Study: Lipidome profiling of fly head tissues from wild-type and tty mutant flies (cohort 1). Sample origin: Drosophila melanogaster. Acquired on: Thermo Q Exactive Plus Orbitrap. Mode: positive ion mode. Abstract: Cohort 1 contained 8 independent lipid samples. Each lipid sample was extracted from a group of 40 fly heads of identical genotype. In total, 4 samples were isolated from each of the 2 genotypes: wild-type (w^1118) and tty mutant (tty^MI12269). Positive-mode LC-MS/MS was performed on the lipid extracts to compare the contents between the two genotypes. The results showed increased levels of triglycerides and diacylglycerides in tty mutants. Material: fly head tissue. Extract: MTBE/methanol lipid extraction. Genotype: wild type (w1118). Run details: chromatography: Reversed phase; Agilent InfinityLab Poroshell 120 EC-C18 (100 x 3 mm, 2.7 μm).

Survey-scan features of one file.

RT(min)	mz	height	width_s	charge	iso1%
8.23	595.345	6.6e4	11	-	-
8.23	357.279	5.7e4	12	-	-
8.24	368.316	6.8e4	17	1	22
8.25	330.210	1.9e5	19	1	21
8.25	421.223	1.6e5	13	-	-
8.25	710.495	1.1e5	15	1	26
8.25	377.197	9.5e4	12	-	-
8.25	469.393	8.1e4	13	-	-
8.25	443.205	6.6e4	15	-	-
8.26	553.277	1.3e5	17	-	-
8.26	417.271	1.0e5	13	-	-
8.26	363.310	1.0e5	13	1	28
8.26	429.318	5.1e4	12	-	-
8.26	335.165	1.4e5	18	-	-
8.26	461.297	1.4e5	13	-	-
8.26	327.174	5.2e4	9	-	-
8.28	546.364	5.5e5	13	1	30
8.28	336.311	4.2e5	16	-	-
8.28	380.337	2.9e5	15	-	-
8.28	892.541	6.7e4	10	-	-
8.28	551.319	5.2e4	12	-	-
8.28	936.568	5.2e4	16	1	63
8.29	440.268	8.4e4	14	1	23
8.31	301.177	1.9e5	15	-	-
8.31	528.410	8.6e4	13	-	-
8.33	378.357	1.2e5	15	-	-
8.34	422.326	2.8e5	11	1	26
8.35	502.337	4.3e5	12	1	33
8.35	317.151	5.5e4	12	-	-
8.36	325.235	8.1e4	13	-	-
8.37	339.172	6.5e4	11	-	-
8.38	357.147	1.3e5	17	-	-
8.38	483.271	1.3e5	14	1	23
8.38	533.206	5.6e4	11	-	-
8.38	599.309	5.6e4	16	-	-
8.38	390.169	5.0e4	6	-	-
8.39	484.384	1.4e5	11	-	-
8.39	313.234	1.7e5	15	1	18
8.39	614.330	9.9e4	16	-	-
8.39	343.169	7.7e4	9	-	-
8.39	509.369	6.5e4	4	-	-
8.39	556.282	5.3e4	5	-	-
8.39	319.224	5.2e4	8	-	-
8.40	337.273	4.8e5	17	1	22
8.40	458.311	3.0e5	11	-	-
8.40	440.358	2.3e5	10	-	-
8.40	725.350	1.6e5	10	1	49
8.40	408.249	8.2e4	10	-	-
8.40	465.261	7.6e4	8	-	-
8.40	341.094	7.0e4	10	-	-
8.40	641.267	5.7e4	4	-	-
8.41	622.443	1.2e5	10	-	-
8.41	528.251	7.0e4	11	-	-
8.41	507.293	6.4e4	12	-	-
8.41	502.377	5.6e4	12	-	-
8.42	463.266	8.1e4	15	-	-
8.42	804.489	7.5e4	10	1	54
8.42	848.515	7.5e4	12	-	-
8.43	511.224	3.2e5	11	1	40
8.43	302.269	1.5e5	26	-	-
8.43	544.359	1.2e5	8	1	31
8.43	315.195	1.1e5	16	-	-
8.43	421.232	9.8e4	12	-	-
8.43	339.250	7.3e4	9	-	-
8.43	390.238	5.7e4	10	-	-
8.44	474.281	4.9e5	12	1	30
8.44	327.381	2.7e5	11	-	-
8.44	558.375	9.3e4	10	1	41
8.44	328.248	7.7e4	12	-	-
8.44	471.271	5.7e4	14	-	-
8.45	459.314	8.0e4	12	-	-
8.45	441.361	6.3e4	8	-	-
8.45	534.391	5.9e4	13	-	-
8.46	619.285	2.0e5	19	1	29
8.46	459.190	7.8e4	6	-	-
8.46	760.462	5.9e4	14	1	61
8.47	414.284	1.7e5	11	-	-
8.47	393.267	1.2e5	16	-	-
8.47	460.326	7.2e4	17	-	-
8.47	311.221	7.0e4	11	-	-
8.47	368.292	5.9e4	15	-	-
8.48	738.463	2.3e5	11	1	47
8.48	419.275	1.5e5	14	-	-
8.48	366.285	8.6e4	10	-	-
8.48	522.248	7.2e4	12	-	-
8.48	444.308	6.8e4	13	-	-
8.49	598.306	2.3e5	17	-	-
8.49	305.159	1.6e5	15	-	-
8.49	472.340	9.0e4	11	-	-
8.49	393.161	7.8e4	9	-	-
8.49	421.298	7.4e4	16	-	-
8.49	465.207	6.4e4	18	-	-
8.49	759.392	5.6e4	10	-	-
8.50	579.293	4.4e5	14	1	27
8.50	464.349	2.4e5	17	-	-
8.50	313.143	1.4e5	16	1	32
8.50	405.186	9.2e4	9	-	-
8.50	644.494	8.2e4	12	-	-
8.50	474.307	7.8e4	18	-	-
8.50	629.423	5.7e4	12	-	-
8.51	392.264	5.5e5	18	-	-
8.51	381.256	9.1e4	16	-	-
8.51	330.264	5.2e4	15	-	-
8.51	451.335	5.1e4	16	-	-
8.52	544.264	1.4e5	16	1	28
8.52	325.158	9.2e4	23	-	-
8.52	661.355	7.0e4	13	-	-
8.52	361.004	6.7e4	11	-	-
8.52	419.240	5.8e4	9	-	-
8.52	420.295	3.2e5	18	-	-
8.52	396.332	2.9e5	11	1	23
8.52	330.336	1.6e5	13	1	32
8.52	366.263	1.6e5	22	1	29
8.52	601.471	8.6e4	11	-	-
8.52	371.101	7.4e4	7	-	-
8.52	650.370	7.2e4	6	-	-
8.52	490.373	5.7e4	13	-	-
8.53	339.157	4.1e5	15	1	17
8.53	371.326	1.9e5	13	1	29
8.53	716.436	6.0e4	7	-	-
8.54	370.258	1.1e5	13	1	26
8.54	408.286	9.9e4	17	-	-
8.54	380.279	8.5e4	22	1	33
8.54	355.131	5.6e4	15	-	-
8.55	450.333	3.8e5	16	-	-
8.55	301.141	3.1e5	18	1	20
8.55	364.229	1.9e5	12	-	-
8.55	324.217	1.3e5	18	1	30
8.55	436.317	5.7e4	10	-	-
8.56	497.434	1.4e5	15	-	-
8.56	655.326	1.1e5	10	1	37
8.56	687.331	6.2e4	11	-	-
8.56	390.111	6.1e4	8	-	-
8.56	415.144	5.4e4	11	-	-
8.57	352.306	5.1e5	11	-	-
8.57	600.468	2.2e5	13	-	-
8.57	386.326	1.1e5	15	1	23
8.57	493.214	5.8e4	3	-	-
8.57	375.214	5.6e4	12	-	-
8.57	621.324	5.2e4	16	-	-
8.58	344.225	3.6e5	15	1	22
8.58	389.111	1.6e5	13	-	-
8.58	515.424	5.5e4	15	-	-
8.59	335.279	2.7e5	33	1	24
8.59	509.287	1.7e5	14	1	28
8.59	490.290	6.5e4	12	-	-
8.59	317.175	5.9e4	10	-	-
8.60	484.422	6.9e4	15	-	-
8.60	656.311	5.7e4	8	-	-
8.60	329.268	5.4e4	16	-	-
8.61	444.332	4.0e5	12	1	29
8.61	469.312	2.2e5	13	-	-
8.61	371.163	1.2e5	18	-	-
8.61	353.309	1.0e5	12	-	-
8.61	491.277	8.7e4	12	-	-
8.61	326.232	7.2e4	12	-	-
8.62	531.269	5.1e4	12	-	-
8.63	469.403	1.3e5	17	-	-
8.63	498.438	5.3e4	10	-	-
8.64	483.419	2.7e5	14	-	-
8.64	332.316	9.1e4	17	-	-
8.65	556.442	4.2e5	13	1	30
8.65	349.181	2.2e5	17	1	25
8.65	336.274	9.7e4	21	-	-
8.66	335.258	8.0e4	12	-	-
8.67	313.158	2.7e5	12	-	-
8.69	353.151	2.6e5	11	1	31
8.70	364.227	1.8e5	11	1	36
8.70	332.172	1.5e5	11	-	-
8.71	512.416	4.2e5	14	-	-
8.71	555.293	2.6e5	15	-	-
8.71	573.303	2.0e5	14	-	-
8.71	345.185	1.5e5	11	-	-
8.71	366.300	1.0e5	19	-	-
8.71	328.340	6.1e4	12	-	-
8.71	518.324	3.2e5	12	1	27
8.71	311.179	2.2e5	10	-	-
8.71	314.162	7.1e4	11	-	-
8.72	331.169	5.7e5	11	-	-
8.72	346.216	3.1e5	11	1	28
8.72	448.243	1.4e5	13	-	-
8.72	341.352	1.1e5	12	1	23
8.72	402.358	9.1e4	13	1	31
8.72	316.239	7.4e4	14	-	-
8.73	327.337	2.8e5	11	-	-
8.73	400.306	1.8e5	12	1	27
8.73	513.419	1.2e5	12	-	-
8.73	305.268	9.9e4	19	-	-
8.73	376.227	7.6e4	12	1	41
8.73	392.258	7.4e4	11	-	-
8.74	369.182	3.0e5	12	1	28
8.74	312.183	5.6e4	11	-	-
8.75	595.285	6.4e4	16	-	-
8.76	316.285	1.1e5	21	1	24
8.77	556.296	7.0e4	15	-	-
8.77	574.307	6.2e4	15	-	-
8.77	468.389	3.6e5	14	1	24
8.77	498.259	2.6e5	18	1	27
8.77	311.258	2.3e5	17	-	-
8.77	650.138	2.3e5	26	1	37
